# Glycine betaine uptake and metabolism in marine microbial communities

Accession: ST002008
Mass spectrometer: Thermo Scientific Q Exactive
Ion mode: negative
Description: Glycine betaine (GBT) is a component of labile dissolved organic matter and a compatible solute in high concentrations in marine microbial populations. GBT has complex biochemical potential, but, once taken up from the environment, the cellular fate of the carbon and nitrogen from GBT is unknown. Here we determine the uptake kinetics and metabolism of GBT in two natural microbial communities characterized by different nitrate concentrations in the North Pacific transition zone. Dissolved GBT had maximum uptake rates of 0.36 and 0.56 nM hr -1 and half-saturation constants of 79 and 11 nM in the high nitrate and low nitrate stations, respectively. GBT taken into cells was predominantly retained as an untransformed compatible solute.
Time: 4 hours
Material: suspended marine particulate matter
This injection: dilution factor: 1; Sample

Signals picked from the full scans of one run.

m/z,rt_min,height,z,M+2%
82.0399,1.56,9.4e5,-,-
92.0243,1.56,8.4e5,-,-
65.0133,1.56,8.1e5,-,-
145.0511,1.56,7.2e5,-,-
60.9880,1.62,7.3e6,-,-
60.9835,1.65,1.2e6,-,-
61.9960,1.67,9.8e5,-,-
60.8697,1.67,7.9e5,-,-
61.0004,1.70,1.5e6,-,-
60.9958,1.78,6.8e6,-,-
60.9830,1.81,1.2e6,-,-
91.0290,1.81,6.4e5,-,-
162.9816,1.90,1.4e6,-,-
106.0399,1.98,3.1e6,-,-
199.1699,1.98,1.1e6,1,-
60.9918,2.00,6.9e8,1,-
61.9871,2.00,2.4e6,-,-
212.0747,2.03,2.5e8,1,4
283.2645,2.03,1.3e6,1,-
172.1418,2.08,6.4e5,-,-
60.9831,2.09,1.4e6,-,-
173.1177,2.11,8.5e5,-,-
60.9958,2.13,6.8e6,-,-
61.0003,2.13,1.5e6,-,-
62.9961,2.14,7.7e6,-,-
157.1226,2.16,5.2e6,1,-
60.9831,2.16,1.5e6,-,-
171.1384,2.17,3.4e6,-,-
132.0557,2.19,7.1e5,-,-
61.0009,2.21,1.3e6,-,-
65.0133,2.24,1.1e6,-,-
91.0290,2.24,6.5e5,-,-
185.0272,2.25,3.1e6,1,6
61.9871,2.25,2.5e6,-,-
143.1068,2.27,4.9e6,1,-
106.0399,2.31,6.2e6,1,-
83.0239,2.31,1.8e6,-,-
107.0352,2.31,1.7e6,-,-
109.0396,2.31,1.4e6,-,-
60.8697,2.31,8.6e5,-,-
145.0510,2.31,8.0e5,-,-
82.0399,2.31,7.4e5,-,-
199.0066,2.38,7.2e5,-,-
129.0911,2.42,2.2e6,1,-
60.8697,2.48,8.0e5,-,-
116.9275,2.50,2.6e6,-,-
60.9830,2.58,1.4e6,-,-
116.9275,2.61,2.5e6,-,-
61.9871,2.61,2.3e6,-,-
106.0399,2.62,9.6e6,1,-
107.0352,2.62,2.7e6,-,-
132.0557,2.62,1.9e6,-,-
109.0396,2.62,9.8e5,-,-
120.0557,2.62,9.5e5,-,-
91.0290,2.62,9.4e5,-,-
145.0510,2.62,8.8e5,-,-
121.0509,2.62,8.8e5,-,-
171.0667,2.62,7.7e5,-,-
60.8696,2.62,6.8e5,-,-
115.0754,2.65,1.6e7,1,-
61.0004,2.67,1.5e6,-,-
91.0209,2.69,9.9e6,-,-
173.1177,2.70,1.1e6,-,-
167.0867,2.70,9.5e5,-,-
74.9896,2.70,9.1e5,-,-
101.0597,2.72,2.1e6,-,-
209.0452,2.72,1.8e6,1,-
237.1244,2.72,1.5e6,1,-
60.8696,2.72,7.2e5,-,-
107.0352,2.73,1.5e6,-,-
107.0352,2.82,1.2e6,-,-
106.0400,2.84,5.3e6,-,-
83.0239,2.84,1.5e6,-,-
109.0396,2.84,1.1e6,-,-
60.9831,2.86,1.3e6,-,-
166.0536,2.89,1.1e6,-,-
61.1145,2.90,8.0e5,-,-
60.8697,2.90,7.3e5,-,-
124.9904,2.92,7.6e5,-,-
60.0080,3.03,2.2e6,-,-
60.9830,3.06,1.4e6,-,-
60.8695,3.06,7.6e5,-,-
132.0557,3.08,9.7e5,-,-
61.0008,3.11,1.2e6,-,-
61.0004,3.17,1.6e6,-,-
60.8696,3.22,7.7e5,-,-
60.9830,3.25,1.4e6,-,-
60.8696,3.28,7.7e5,-,-
83.0239,3.30,9.4e5,-,-
106.0400,3.37,5.4e6,-,-
107.0352,3.37,1.7e6,-,-
132.0557,3.37,1.0e6,-,-
61.9871,3.39,2.4e6,-,-
60.9832,3.41,1.4e6,-,-
61.0008,3.41,1.3e6,-,-
60.8697,3.41,7.2e5,-,-
129.0598,3.47,4.1e6,1,-
61.9871,3.55,2.4e6,-,-
106.0400,3.69,4.4e6,-,-
83.0239,3.69,1.6e6,-,-
107.0352,3.69,1.1e6,-,-
145.0510,3.69,6.5e5,-,-
60.9829,3.75,1.4e6,-,-
60.8696,3.75,8.5e5,-,-
60.9831,3.84,1.4e6,-,-
109.0397,3.91,7.9e5,-,-
106.0400,3.92,3.8e6,1,-
107.0352,3.92,1.1e6,-,-
60.9958,3.94,7.3e6,-,-
61.0006,3.95,1.4e6,-,-
60.9832,4.00,1.4e6,-,-
60.8696,4.02,8.0e5,-,-
132.0557,4.02,7.8e5,-,-
337.9064,4.10,1.1e6,-,-
60.0080,4.21,1.8e6,-,-
60.9832,4.22,1.4e6,-,-
115.0255,4.25,3.6e6,-,-
114.0193,4.25,2.0e6,-,-
61.1144,4.25,8.6e5,-,-
60.8696,4.25,8.2e5,-,-
114.9352,4.25,6.7e5,-,-
106.0400,4.27,9.5e6,1,-
107.0352,4.27,2.5e6,-,-
145.0511,4.27,1.1e6,-,-
91.0290,4.27,9.5e5,-,-
130.0401,4.27,9.2e5,-,-
109.0397,4.27,9.0e5,-,-
131.0354,4.27,8.7e5,-,-
118.0400,4.27,8.5e5,-,-
121.0508,4.27,7.7e5,-,-
105.0447,4.27,6.6e5,-,-
186.0780,4.27,6.5e5,-,-
106.0400,4.35,5.8e6,-,-
107.0352,4.35,2.1e6,-,-
132.0557,4.35,1.2e6,-,-
91.0290,4.38,7.2e5,-,-
126.9040,4.43,2.7e6,-,-
61.0005,4.49,1.6e6,-,-
60.9828,4.52,1.4e6,-,-
62.9961,4.57,7.4e6,-,-
60.9829,4.57,1.4e6,-,-
60.8697,4.58,7.7e5,-,-
209.9487,4.60,2.8e6,-,-
146.9651,4.60,1.2e6,-,-
61.9871,4.63,2.5e7,-,-
60.9823,4.66,7.7e5,-,-
106.0400,4.74,9.5e6,1,-
83.0239,4.74,3.0e6,-,-
107.0352,4.74,2.3e6,-,-
109.0397,4.74,1.7e6,-,-
91.0290,4.74,1.3e6,-,-
82.0399,4.74,1.2e6,-,-
145.0511,4.74,9.8e5,-,-
132.0558,4.74,9.5e5,-,-
92.0242,4.74,9.1e5,-,-
82.0286,4.74,7.4e5,-,-
65.0133,4.74,7.0e5,-,-
68.0130,4.74,6.5e5,-,-
106.0400,4.83,6.0e6,-,-
107.0352,4.83,1.9e6,-,-
109.0396,4.83,1.1e6,-,-
132.0557,4.83,9.0e5,-,-
145.0511,4.83,8.0e5,-,-
60.8695,4.83,7.6e5,-,-
60.9832,4.85,1.6e6,-,-
61.0016,4.85,8.9e5,-,-
94.9794,4.91,1.2e6,-,-
61.0011,4.93,1.0e6,-,-
60.9879,4.94,7.4e6,-,-
93.0002,4.97,1.1e6,-,-
61.0004,5.01,1.4e6,-,-
60.9828,5.02,1.3e6,-,-
106.0399,5.10,8.5e6,-,-
107.0352,5.10,1.9e6,-,-
132.0557,5.10,1.4e6,-,-
91.0290,5.10,9.4e5,-,-
145.0510,5.10,8.2e5,-,-
120.0556,5.10,7.2e5,-,-
60.8696,5.12,7.2e5,-,-
61.0026,5.13,6.9e5,-,-
60.9830,5.15,1.4e6,-,-
60.8697,5.16,7.6e5,-,-
134.0462,5.26,8.6e5,-,-
71.0126,5.32,1.3e6,-,-
60.9839,5.33,9.4e5,-,-
107.0352,5.36,1.2e6,-,-
132.0558,5.36,8.3e5,-,-
60.9831,5.40,1.3e6,-,-
134.0463,5.40,1.2e6,-,-
60.8696,5.41,6.7e5,-,-
179.0869,5.44,2.8e6,-,-
61.0006,5.44,1.4e6,-,-
60.0080,5.47,1.7e6,-,-
60.8696,5.47,7.2e5,-,-
136.0403,5.52,4.9e6,-,-
60.8697,5.56,7.4e5,-,-
60.9830,5.66,7.8e5,-,-
61.0004,5.67,1.4e6,-,-
94.9795,5.70,1.9e6,-,-
60.9834,5.72,1.4e6,-,-
132.0557,5.75,7.7e5,-,-
61.0010,5.86,1.1e6,-,-
60.9830,5.89,1.5e6,-,-
106.0400,5.97,9.1e6,-,-
61.0007,5.97,1.4e6,-,-
109.0397,5.97,1.1e6,-,-
82.0399,5.97,7.2e5,-,-
60.8696,6.00,8.2e5,-,-
106.0400,6.09,1.0e7,1,-
107.0352,6.09,2.7e6,-,-
132.0558,6.09,1.7e6,-,-
91.0291,6.09,1.1e6,-,-
120.0557,6.09,8.7e5,-,-
145.0511,6.09,8.3e5,-,-
131.0354,6.09,7.3e5,-,-
133.0510,6.09,7.3e5,-,-
118.0401,6.09,7.2e5,-,-
130.0401,6.09,6.9e5,-,-
105.0447,6.09,6.8e5,-,-
116.9275,6.12,1.3e6,-,-
60.9830,6.14,1.4e6,-,-
61.0002,6.15,1.2e6,-,-
60.9832,6.24,1.1e6,-,-
61.1144,6.24,7.7e5,-,-
60.8696,6.24,7.4e5,-,-
83.0239,6.34,1.5e6,-,-
60.9830,6.38,1.4e6,-,-
60.8696,6.38,6.4e5,-,-
116.9275,6.46,1.0e6,-,-
61.0006,6.49,1.4e6,-,-
60.9832,6.52,1.3e6,-,-
106.0399,6.57,6.3e6,1,-
107.0352,6.57,1.5e6,-,-
83.0239,6.57,1.4e6,-,-
109.0396,6.57,9.8e5,-,-
61.1145,6.57,7.8e5,-,-
91.0290,6.57,7.7e5,-,-
132.0557,6.57,6.8e5,-,-
145.0511,6.57,6.5e5,-,-
116.9275,6.59,9.9e5,-,-
61.9871,6.65,2.4e6,-,-
60.9829,6.67,1.4e6,-,-
60.9829,6.71,1.4e6,-,-
60.9827,6.82,1.3e6,-,-
60.9831,6.93,1.2e6,-,-
82.0399,6.93,7.3e5,-,-
65.0133,6.93,6.7e5,-,-
61.0005,6.96,1.3e6,-,-
60.8696,7.03,7.5e5,-,-
126.9971,7.03,6.8e5,-,-
60.9958,7.07,7.3e6,-,-
126.9970,7.12,7.3e5,-,-
60.9822,7.12,7.2e5,-,-
60.9831,7.15,1.3e6,-,-
126.9970,7.25,6.5e5,-,-
61.0004,7.26,1.5e6,-,-
60.9833,7.28,1.2e6,-,-
106.0400,7.29,7.6e6,1,-
107.0352,7.29,2.1e6,-,-
109.0397,7.29,1.5e6,-,-
132.0557,7.29,1.4e6,-,-
145.0510,7.29,8.6e5,-,-
91.0290,7.29,8.4e5,-,-
124.9904,7.32,6.1e6,1,-
94.9795,7.34,1.5e6,-,-
61.9871,7.40,2.2e6,-,-
60.9878,7.42,6.2e6,-,-
60.9831,7.45,1.4e6,-,-
61.0013,7.46,1.0e6,-,-
60.8696,7.48,8.4e5,-,-
61.1145,7.48,8.3e5,-,-
107.0352,7.51,1.2e6,-,-
303.6815,7.53,1.3e6,-,-
145.0511,7.59,9.5e5,-,-
180.8415,7.61,1.8e6,-,-
61.0004,7.62,1.4e6,-,-
60.8697,7.62,8.0e5,-,-
178.8435,7.65,1.7e6,-,-
305.6795,7.65,7.6e5,-,-
60.9831,7.67,1.3e6,-,-
262.7388,7.70,1.5e6,-,-
266.7345,7.70,6.4e5,-,-
60.9918,7.71,6.6e8,-,-
264.7368,7.71,1.6e6,-,-
128.0343,7.73,1.4e6,-,-
80.9156,7.74,3.6e7,-,-
78.9177,7.74,3.0e7,-,-
142.9163,7.74,4.2e6,-,-
106.0400,7.79,3.5e6,-,-
61.0012,7.82,1.0e6,-,-
61.0004,7.86,1.5e6,-,-
140.9184,7.88,4.0e6,-,-
182.8244,7.89,2.5e6,-,-
180.8264,7.91,1.3e6,-,-
184.8224,7.91,1.2e6,-,-
60.8697,8.00,8.0e5,-,-
60.0079,8.05,2.9e6,1,-
60.9830,8.08,1.4e6,-,-
106.0399,8.11,3.2e6,1,-
61.0007,8.11,1.4e6,-,-
83.0239,8.12,1.0e6,-,-
248.9733,8.14,5.6e7,1,-
61.9871,8.14,6.2e6,-,-
107.0352,8.14,2.0e6,-,-
132.0557,8.14,1.0e6,-,-
121.0509,8.14,7.6e5,-,-
62.9961,8.17,7.6e6,-,-
106.0400,8.19,4.0e6,-,-
109.0396,8.19,1.1e6,-,-
145.0511,8.19,7.2e5,-,-
60.9831,8.20,1.4e6,-,-
106.0399,8.37,3.9e6,-,-
132.0557,8.37,9.2e5,-,-
60.0079,8.42,1.9e6,-,-
94.9795,8.44,1.1e6,-,-
60.9879,8.47,6.9e6,-,-
60.9830,8.47,1.4e6,-,-
60.8696,8.48,8.6e5,-,-
107.0352,8.53,1.6e6,-,-
145.0511,8.53,8.0e5,-,-
74.9926,8.56,6.5e5,-,-
60.8696,8.58,7.6e5,-,-
60.9879,8.61,6.9e6,-,-
60.9840,8.65,7.6e5,-,-
106.0399,8.67,5.5e6,1,-
83.0239,8.67,1.4e6,-,-
109.0396,8.67,1.1e6,-,-
145.0510,8.67,7.3e5,-,-
65.0133,8.67,7.1e5,-,-
106.0400,8.72,3.4e6,-,-
60.9830,8.72,1.2e6,-,-
60.9841,8.73,6.6e5,-,-
60.0079,8.75,1.7e6,-,-
153.0387,8.75,1.1e6,-,-
169.8332,8.75,7.5e5,-,-
60.8696,8.83,6.9e5,-,-
157.9074,8.84,9.9e5,-,-
60.9879,8.92,4.9e6,-,-
60.9831,8.92,9.3e5,-,-
92.9269,8.94,1.5e6,-,-
155.9103,8.97,1.2e6,1,-
129.8919,8.98,9.5e5,-,-
131.8890,8.98,9.1e5,-,-
197.8075,9.01,7.1e7,-,-
134.8937,9.01,4.0e6,-,-
164.8386,9.01,1.3e6,-,-
136.8907,9.01,1.3e6,-,-
162.8416,9.01,1.3e6,-,-
166.8348,9.01,6.6e5,-,-
132.8669,9.05,8.7e5,-,-
94.9239,9.06,1.3e6,-,-
92.9268,9.11,1.9e6,-,-
60.9834,9.12,7.8e5,-,-
155.0011,9.20,2.9e6,-,-
60.9831,9.23,7.4e5,-,-
61.9871,9.28,3.1e6,-,-
61.9871,9.38,3.4e6,-,-
197.8074,9.42,1.5e8,-,-
195.8105,9.42,1.2e8,-,-
61.9871,9.42,4.3e6,-,-
92.9269,9.42,1.9e6,-,-
164.8385,9.42,1.5e6,-,-
107.0352,9.47,1.0e6,1,-
132.0557,9.47,7.0e5,1,-
70.9448,9.50,6.4e5,-,-
134.8941,9.53,1.0e6,-,-
106.0400,9.55,4.1e6,-,-
96.9686,9.57,9.8e6,-,-
98.9657,9.57,4.2e6,-,-
72.9419,9.67,8.5e5,-,-
70.9449,9.70,1.1e6,-,-
244.0827,9.75,9.0e5,1,-
146.8659,9.78,7.2e5,-,-
144.8688,9.80,7.6e5,-,-
130.8883,9.81,1.2e7,1,39
128.8911,9.81,9.7e6,1,-
134.8826,9.81,8.2e5,-,-
154.0171,9.83,1.9e6,-,-
60.9828,9.83,8.3e5,-,-
155.9103,9.84,1.1e6,1,83
169.8333,9.87,6.7e5,-,-
60.9829,9.89,1.3e6,-,-
61.9871,9.91,2.7e6,-,-
61.0004,9.98,1.4e6,-,-
109.0396,10.00,1.2e6,-,-
145.0511,10.00,9.0e5,-,-
61.1144,10.00,7.2e5,-,-
60.8697,10.00,7.0e5,-,-
167.0125,10.06,1.9e6,-,-
60.9830,10.06,1.2e6,-,-
60.9830,10.09,1.2e6,-,-
135.0289,10.12,2.5e6,1,-
115.0026,10.12,1.9e6,1,-
61.0008,10.17,1.2e6,-,-
83.0239,10.17,9.8e5,-,-
74.9926,10.20,1.2e6,-,-
61.0016,10.27,7.8e5,-,-
60.9830,10.32,1.2e6,-,-
106.0400,10.35,5.1e6,-,-
107.0352,10.35,1.7e6,-,-
